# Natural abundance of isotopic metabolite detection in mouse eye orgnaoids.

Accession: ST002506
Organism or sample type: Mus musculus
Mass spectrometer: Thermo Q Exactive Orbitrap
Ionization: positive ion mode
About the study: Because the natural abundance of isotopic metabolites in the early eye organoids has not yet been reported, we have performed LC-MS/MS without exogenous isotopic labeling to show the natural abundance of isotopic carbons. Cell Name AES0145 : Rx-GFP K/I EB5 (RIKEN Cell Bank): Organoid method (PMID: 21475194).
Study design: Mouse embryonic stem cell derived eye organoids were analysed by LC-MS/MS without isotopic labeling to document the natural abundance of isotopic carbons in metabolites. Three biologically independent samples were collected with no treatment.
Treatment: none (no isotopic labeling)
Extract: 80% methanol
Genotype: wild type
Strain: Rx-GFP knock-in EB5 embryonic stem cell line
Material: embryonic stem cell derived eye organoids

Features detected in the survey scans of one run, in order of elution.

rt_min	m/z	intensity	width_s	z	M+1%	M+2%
2.53	73.0841	5.9e4	42	-	-	-
2.53	116.0663	3.9e4	24	-	-	-
2.53	139.0977	3.1e4	9	-	-	-
2.53	105.1014	3.0e4	15	-	-	-
2.56	262.2210	1.0e5	59	-	-	-
2.56	168.1229	3.9e4	17	-	-	-
2.56	219.1711	3.8e4	22	-	-	-
2.58	171.1310	6.2e4	27	-	-	-
2.58	227.1387	6.1e4	51	-	-	-
2.58	175.1164	4.1e4	13	-	-	-
2.58	249.1633	3.6e4	30	-	-	-
2.58	239.1489	3.5e4	12	-	-	-
2.58	132.0934	3.5e4	20	-	-	-
2.61	170.1173	2.9e5	97	-	-	-
2.61	114.0622	9.0e4	40	-	-	-
2.61	132.0977	8.8e4	32	-	-	-
2.61	288.2527	8.3e4	40	-	-	-
2.61	123.0515	7.3e4	20	-	-	-
2.61	286.2372	5.5e4	34	-	-	-
2.61	144.9273	5.0e4	13	-	-	-
2.61	143.0999	4.6e4	46	-	-	-
2.61	279.2188	4.0e4	12	-	-	-
2.61	160.1240	3.6e4	8	-	-	-
2.61	209.1281	3.5e4	14	-	-	-
2.64	145.0967	4.8e4	42	-	-	-
2.67	535.2341	2.2e5	10	1	32	-
2.67	519.2603	1.6e5	10	-	-	-
2.67	551.2084	1.0e5	8	-	-	-
2.67	132.0969	9.0e4	47	-	-	-
2.67	292.2300	8.3e4	8	-	-	-
2.67	160.1065	5.6e4	52	-	-	-
2.67	235.1531	5.0e4	46	-	-	-
2.67	101.0709	3.7e4	7	-	-	-
2.70	513.2523	4.7e5	8	1	28	-
2.70	497.2783	3.6e5	10	1	29	-
2.70	690.3056	1.7e5	8	-	-	-
2.70	591.4019	1.6e5	10	1	27	-
2.70	251.0464	1.3e5	10	-	-	-
2.70	688.3347	1.1e5	12	-	-	-
2.70	177.1239	9.8e4	50	-	-	-
